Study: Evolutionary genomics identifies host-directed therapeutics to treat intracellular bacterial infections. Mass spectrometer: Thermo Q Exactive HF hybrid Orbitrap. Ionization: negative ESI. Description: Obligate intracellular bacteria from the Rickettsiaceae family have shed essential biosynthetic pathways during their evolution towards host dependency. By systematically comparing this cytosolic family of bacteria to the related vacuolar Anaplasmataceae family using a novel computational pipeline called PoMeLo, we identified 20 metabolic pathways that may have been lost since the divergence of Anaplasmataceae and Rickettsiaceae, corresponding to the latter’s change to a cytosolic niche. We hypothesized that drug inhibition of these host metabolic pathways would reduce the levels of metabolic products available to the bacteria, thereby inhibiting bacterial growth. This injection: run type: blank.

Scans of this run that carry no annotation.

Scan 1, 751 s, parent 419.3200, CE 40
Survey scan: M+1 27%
59.0127 : 100
178.9355 : 36
53.9090 : 28
85.8727 : 27

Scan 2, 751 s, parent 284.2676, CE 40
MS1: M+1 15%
284.2677 : 100
61.9871 : 2
161.9732 : 2
65.8848 : 2

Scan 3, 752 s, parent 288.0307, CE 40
59.0126 : 100
203.9722 : 8
227.9726 : 7
158.9378 : 5
116.9276 : 4

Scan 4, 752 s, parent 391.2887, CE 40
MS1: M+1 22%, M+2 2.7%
59.0126 : 100

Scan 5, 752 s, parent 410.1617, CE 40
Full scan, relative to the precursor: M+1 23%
325.1840 : 100
183.0111 : 26
410.1622 : 13
61.9872 : 12
301.7987 : 6
184.0202 : 5
152.9738 : 3
257.7745 : 3
115.9524 : 3
140.0422 : 3

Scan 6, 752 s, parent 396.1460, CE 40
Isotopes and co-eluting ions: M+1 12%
311.1687 : 100
183.0114 : 29
61.9872 : 14
396.1457 : 12
301.7855 : 5
317.6590 : 4
60.0896 : 3
222.2613 : 3
305.0238 : 3

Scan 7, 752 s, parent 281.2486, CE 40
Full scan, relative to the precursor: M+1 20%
281.2484 : 100

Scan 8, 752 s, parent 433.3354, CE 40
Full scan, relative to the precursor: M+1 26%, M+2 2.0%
59.0126 : 100
301.7997 : 3

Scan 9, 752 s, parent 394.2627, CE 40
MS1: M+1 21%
61.9871 : 100
309.1741 : 70
96.9590 : 38
59.0129 : 28
301.7827 : 19
328.7837 : 18
161.2001 : 17
331.6805 : 16
77.9525 : 15
70.8964 : 15
154.9298 : 15

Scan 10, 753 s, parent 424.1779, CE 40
339.1998 : 100
183.0120 : 27
61.9873 : 19
424.1778 : 14
301.7835 : 8
164.8065 : 7
260.9884 : 6
249.2823 : 6

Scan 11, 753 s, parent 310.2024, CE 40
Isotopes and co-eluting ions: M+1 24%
98.0237 : 100
96.9589 : 33
266.2129 : 23
248.2021 : 13
301.7978 : 12
223.2059 : 8
64.9700 : 6

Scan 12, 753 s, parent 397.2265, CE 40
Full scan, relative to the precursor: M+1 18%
397.2266 : 100
96.9589 : 61
312.1723 : 49
83.0493 : 21
339.1990 : 14
301.7956 : 11
79.9564 : 10
61.9870 : 10
183.0112 : 10
138.8492 : 8
275.2641 : 8
54.9066 : 8
120.8562 : 7

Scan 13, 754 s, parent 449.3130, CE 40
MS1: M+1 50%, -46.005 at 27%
301.7993 : 100
192.8822 : 70
61.9870 : 70
334.2379 : 63

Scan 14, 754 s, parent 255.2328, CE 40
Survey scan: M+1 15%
255.2328 : 100
92.8797 : 1

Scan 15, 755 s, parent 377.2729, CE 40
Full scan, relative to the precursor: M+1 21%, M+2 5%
301.7897 : 100
61.0808 : 40
217.5670 : 38
73.7585 : 36

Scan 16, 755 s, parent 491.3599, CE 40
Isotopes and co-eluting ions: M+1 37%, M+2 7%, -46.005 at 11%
301.7773 : 100
301.8127 : 72
72.3480 : 60
133.7817 : 55
272.4877 : 49
102.4822 : 48
177.2492 : 47

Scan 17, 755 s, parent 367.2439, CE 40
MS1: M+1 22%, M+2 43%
301.8075 : 100
301.7685 : 89
128.8984 : 50
185.8421 : 45

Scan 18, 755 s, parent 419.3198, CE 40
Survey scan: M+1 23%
59.0128 : 100
102.0496 : 33
149.9391 : 32
174.8447 : 29

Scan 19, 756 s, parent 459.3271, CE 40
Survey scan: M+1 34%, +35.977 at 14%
459.3278 : 100
301.7917 : 12
146.9652 : 7
82.0387 : 6
146.1708 : 5

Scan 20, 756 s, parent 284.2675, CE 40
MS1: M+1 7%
284.2677 : 100
156.8681 : 2
71.1307 : 2
223.3692 : 2
75.1301 : 2
55.0498 : 2

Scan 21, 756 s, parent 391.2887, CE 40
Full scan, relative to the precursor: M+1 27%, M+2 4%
59.0125 : 100

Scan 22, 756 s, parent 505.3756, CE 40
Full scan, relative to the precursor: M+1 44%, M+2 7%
59.0125 : 100
445.3527 : 7
301.7774 : 4

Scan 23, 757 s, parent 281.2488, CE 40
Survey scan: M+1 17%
281.2486 : 100
116.9192 : 1

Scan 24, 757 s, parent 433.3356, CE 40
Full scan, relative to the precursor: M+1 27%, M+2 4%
59.0126 : 100

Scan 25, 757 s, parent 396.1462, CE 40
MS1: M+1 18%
311.1688 : 100
183.0111 : 28
396.1469 : 14
61.9872 : 11
301.8045 : 7
304.2464 : 6
144.1193 : 6
201.1016 : 5

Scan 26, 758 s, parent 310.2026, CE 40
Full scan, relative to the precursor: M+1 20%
98.0236 : 100
266.2131 : 16
96.9590 : 15
248.2021 : 11
301.8039 : 7
301.7703 : 6
65.0013 : 4
103.9134 : 4

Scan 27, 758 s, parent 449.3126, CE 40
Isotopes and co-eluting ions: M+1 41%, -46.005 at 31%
301.8018 : 100
107.0938 : 32
406.7452 : 32
106.0424 : 31
400.7823 : 31
121.9660 : 30
106.0843 : 26
57.8934 : 26

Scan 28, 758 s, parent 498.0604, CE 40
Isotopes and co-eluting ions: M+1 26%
115.9196 : 100
301.7930 : 56
158.9746 : 49
52.0261 : 35
222.7829 : 34
458.3493 : 34
127.0869 : 29
125.0704 : 28

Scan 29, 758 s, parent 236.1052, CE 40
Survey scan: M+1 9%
236.1050 : 100
177.0911 : 42
192.1145 : 29
148.0519 : 11
79.9562 : 9
229.9546 : 7
165.0919 : 7
87.9997 : 6
219.2518 : 6

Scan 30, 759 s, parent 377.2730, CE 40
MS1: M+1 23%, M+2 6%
115.9197 : 100
301.7812 : 47
158.9753 : 43
226.9322 : 19
301.8198 : 19
119.9724 : 14
70.8816 : 14

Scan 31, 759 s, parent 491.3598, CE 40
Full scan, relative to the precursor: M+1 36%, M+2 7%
301.8065 : 100
301.7745 : 90
59.0126 : 86
55.0461 : 86
276.9241 : 76

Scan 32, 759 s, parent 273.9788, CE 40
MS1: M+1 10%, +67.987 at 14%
59.0126 : 100
203.9722 : 32
158.9382 : 29
229.9888 : 20
217.1106 : 19
116.9275 : 11
260.9709 : 10
99.9249 : 7
115.9194 : 7
88.0954 : 5

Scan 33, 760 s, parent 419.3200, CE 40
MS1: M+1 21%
59.0126 : 100
301.7923 : 81
363.8546 : 57
299.8908 : 48
323.9805 : 47
99.1282 : 37

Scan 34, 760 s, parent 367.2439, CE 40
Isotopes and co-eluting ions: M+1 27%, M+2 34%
301.7830 : 100
165.4836 : 67
337.5480 : 52
360.4435 : 51
113.7759 : 49
50.2629 : 47

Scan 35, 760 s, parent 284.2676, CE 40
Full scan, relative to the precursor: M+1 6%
284.2676 : 100
90.0198 : 2
55.0724 : 2
91.0348 : 2

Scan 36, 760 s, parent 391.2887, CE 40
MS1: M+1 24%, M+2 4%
59.0125 : 100

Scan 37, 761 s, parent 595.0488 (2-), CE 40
115.9193 : 100
158.9754 : 70
301.7784 : 26
529.4899 : 21
590.9141 : 18
254.5842 : 17
163.5466 : 15
122.1250 : 15
102.2807 : 15
91.7813 : 14

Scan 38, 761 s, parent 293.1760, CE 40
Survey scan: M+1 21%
221.1541 : 100
236.1050 : 71
220.1463 : 47
293.1763 : 33
193.1591 : 29
192.1148 : 18
136.0882 : 13
249.1854 : 10
96.9589 : 8
205.1232 : 7
71.0128 : 5
177.0912 : 4
79.9563 : 3

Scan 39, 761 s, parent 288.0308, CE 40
59.0125 : 100
203.9724 : 6
227.9725 : 6
158.9381 : 4

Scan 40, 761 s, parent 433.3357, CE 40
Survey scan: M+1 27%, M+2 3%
59.0125 : 100
301.7910 : 4

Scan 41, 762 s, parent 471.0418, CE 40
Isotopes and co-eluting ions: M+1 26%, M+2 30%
115.9196 : 100
301.7992 : 31
141.1815 : 25
262.7902 : 22
111.0679 : 21
192.2438 : 20
125.1169 : 20

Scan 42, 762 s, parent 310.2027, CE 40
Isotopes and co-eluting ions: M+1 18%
98.0236 : 100
266.2130 : 14
301.8060 : 12
248.2025 : 8
115.9193 : 8
301.7747 : 7
80.9404 : 6
61.9146 : 6

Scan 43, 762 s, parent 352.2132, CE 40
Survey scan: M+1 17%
99.0806 : 100
221.1550 : 96
266.2126 : 93
301.7888 : 79
59.0125 : 68
295.1298 : 55
235.1228 : 54
193.1595 : 50
125.0914 : 47

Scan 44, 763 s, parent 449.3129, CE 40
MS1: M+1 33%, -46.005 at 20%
301.8040 : 100
62.9251 : 40
164.4769 : 40
164.4931 : 38
142.2422 : 36
91.7449 : 36
70.5247 : 34
94.2531 : 31

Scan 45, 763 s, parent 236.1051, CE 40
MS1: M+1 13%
236.1044 : 100
177.0914 : 54
192.1158 : 38
218.0931 : 13
148.0515 : 10
98.9705 : 10

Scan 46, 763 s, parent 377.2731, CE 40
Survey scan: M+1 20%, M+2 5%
115.9195 : 100
301.8008 : 62
158.9743 : 46
66.0920 : 23

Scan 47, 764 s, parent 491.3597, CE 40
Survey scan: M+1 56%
93.1515 : 100
238.9405 : 96
66.2002 : 84
207.1355 : 81
169.5914 : 80
57.8148 : 79

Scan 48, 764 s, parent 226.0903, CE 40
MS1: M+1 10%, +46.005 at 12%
184.0428 : 100
166.0322 : 23
60.9739 : 22
57.0332 : 18
156.0112 : 8
141.0006 : 6
61.9870 : 6
76.9690 : 6
164.0147 : 4
182.1538 : 3

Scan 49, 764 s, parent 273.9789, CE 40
59.0125 : 100
203.9725 : 36
158.9380 : 21
229.9882 : 16
89.0232 : 12
116.9273 : 12
115.9196 : 9
260.9698 : 7
99.9246 : 6
185.9621 : 4
228.9806 : 4

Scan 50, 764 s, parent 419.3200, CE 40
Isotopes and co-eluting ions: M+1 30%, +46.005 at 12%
301.7922 : 100
59.0127 : 67
67.2320 : 40
73.4681 : 39
363.1904 : 38
121.2978 : 37

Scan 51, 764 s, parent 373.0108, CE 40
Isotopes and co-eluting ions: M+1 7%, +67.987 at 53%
127.0002 : 100
59.0126 : 83
141.0158 : 67
209.0040 : 6
301.7928 : 5

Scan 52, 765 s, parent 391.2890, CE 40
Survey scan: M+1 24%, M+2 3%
59.0125 : 100
301.7923 : 5

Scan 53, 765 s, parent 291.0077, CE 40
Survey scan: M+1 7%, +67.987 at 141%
59.0125 : 100
126.9999 : 84
141.0156 : 43

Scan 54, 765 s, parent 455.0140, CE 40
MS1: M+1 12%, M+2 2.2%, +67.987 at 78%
59.0125 : 100
141.0158 : 88
127.0000 : 85
301.7919 : 16
209.0043 : 11
308.0208 : 6
291.0070 : 6
103.0377 : 5

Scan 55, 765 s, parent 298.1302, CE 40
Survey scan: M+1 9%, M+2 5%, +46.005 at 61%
184.0427 : 100
60.9739 : 32
166.0325 : 18
298.1284 : 10
174.1539 : 4
124.1179 : 4
72.9987 : 3

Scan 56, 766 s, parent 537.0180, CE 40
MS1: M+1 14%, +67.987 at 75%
59.0127 : 100
141.0159 : 94
127.0003 : 56
301.7821 : 44
71.8889 : 26

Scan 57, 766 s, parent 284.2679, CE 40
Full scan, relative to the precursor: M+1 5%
284.2674 : 100
178.9099 : 16
55.9992 : 8
98.0638 : 7

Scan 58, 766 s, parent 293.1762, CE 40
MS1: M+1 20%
221.1540 : 100
236.1049 : 87
220.1461 : 70
193.1588 : 62
293.1756 : 41
192.1145 : 35
136.0882 : 33
249.1850 : 21
71.0128 : 17

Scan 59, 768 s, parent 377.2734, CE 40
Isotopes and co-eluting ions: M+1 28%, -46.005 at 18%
301.7829 : 100
275.0709 : 90
75.2199 : 73
140.4753 : 72
77.6277 : 71
73.0411 : 70
207.7168 : 70
168.5010 : 67

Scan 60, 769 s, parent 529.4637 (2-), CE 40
529.4613 : 100
301.8000 : 15
108.1190 : 14
200.9452 : 13
638.7509 : 12
74.9490 : 12
298.3827 : 12
136.1566 : 11

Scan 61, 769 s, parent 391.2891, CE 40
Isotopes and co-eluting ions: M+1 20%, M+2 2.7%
59.0126 : 100
301.7892 : 11
115.7988 : 7
116.7156 : 6
71.1898 : 6
215.7073 : 6
80.1212 : 6
50.1544 : 6
73.4040 : 6
122.1209 : 6
168.4257 : 6

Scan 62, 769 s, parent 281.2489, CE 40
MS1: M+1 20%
281.2486 : 100
226.9045 : 1

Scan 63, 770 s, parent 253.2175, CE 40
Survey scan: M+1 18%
253.2173 : 100
68.0877 : 1

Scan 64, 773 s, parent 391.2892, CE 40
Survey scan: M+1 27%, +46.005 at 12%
59.0126 : 100
301.8107 : 10
348.6624 : 8
133.0178 : 7
307.0993 : 7
54.0564 : 7
150.8773 : 7

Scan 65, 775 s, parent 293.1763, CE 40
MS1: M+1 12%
221.1545 : 100
236.1056 : 69
193.1590 : 52
220.1465 : 51
136.0889 : 31
293.1780 : 30
274.8807 : 26
192.1159 : 15
229.9645 : 11
71.0131 : 11
215.2749 : 10

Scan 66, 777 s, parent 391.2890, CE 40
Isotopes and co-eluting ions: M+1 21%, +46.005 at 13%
59.0125 : 100
301.7872 : 25
71.9744 : 15
121.9606 : 11
51.8997 : 9

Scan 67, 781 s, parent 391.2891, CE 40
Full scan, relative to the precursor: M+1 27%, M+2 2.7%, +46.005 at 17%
59.0126 : 100
301.7756 : 18
53.9356 : 11
363.9272 : 10
180.8200 : 10

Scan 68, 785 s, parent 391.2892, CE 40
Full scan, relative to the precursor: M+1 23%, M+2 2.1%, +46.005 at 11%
59.0125 : 100
301.7976 : 25
94.0382 : 13
166.1125 : 12
78.9465 : 10

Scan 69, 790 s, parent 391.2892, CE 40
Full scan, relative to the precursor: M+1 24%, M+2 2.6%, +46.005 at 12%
59.0126 : 100
301.7868 : 27
248.7931 : 9
83.9221 : 9
268.9601 : 9
251.7333 : 9

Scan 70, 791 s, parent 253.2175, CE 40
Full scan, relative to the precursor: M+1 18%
253.2171 : 100
116.1384 : 1

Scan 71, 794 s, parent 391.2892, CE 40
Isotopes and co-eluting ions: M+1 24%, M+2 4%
59.0125 : 100
301.7788 : 13
211.0287 : 11
66.9726 : 9

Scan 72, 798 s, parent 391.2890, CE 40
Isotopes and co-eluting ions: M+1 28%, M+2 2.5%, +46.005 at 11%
59.0125 : 100
301.7776 : 14
70.9248 : 9
66.0426 : 8

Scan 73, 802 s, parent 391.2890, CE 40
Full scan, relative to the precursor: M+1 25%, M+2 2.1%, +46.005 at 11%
59.0126 : 100
301.7949 : 18
321.3050 : 9
56.9305 : 8
271.2332 : 8

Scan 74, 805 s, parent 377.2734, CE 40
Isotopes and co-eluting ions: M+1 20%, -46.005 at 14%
301.7894 : 100
163.9229 : 77
57.8977 : 76
77.9319 : 65
68.9319 : 62
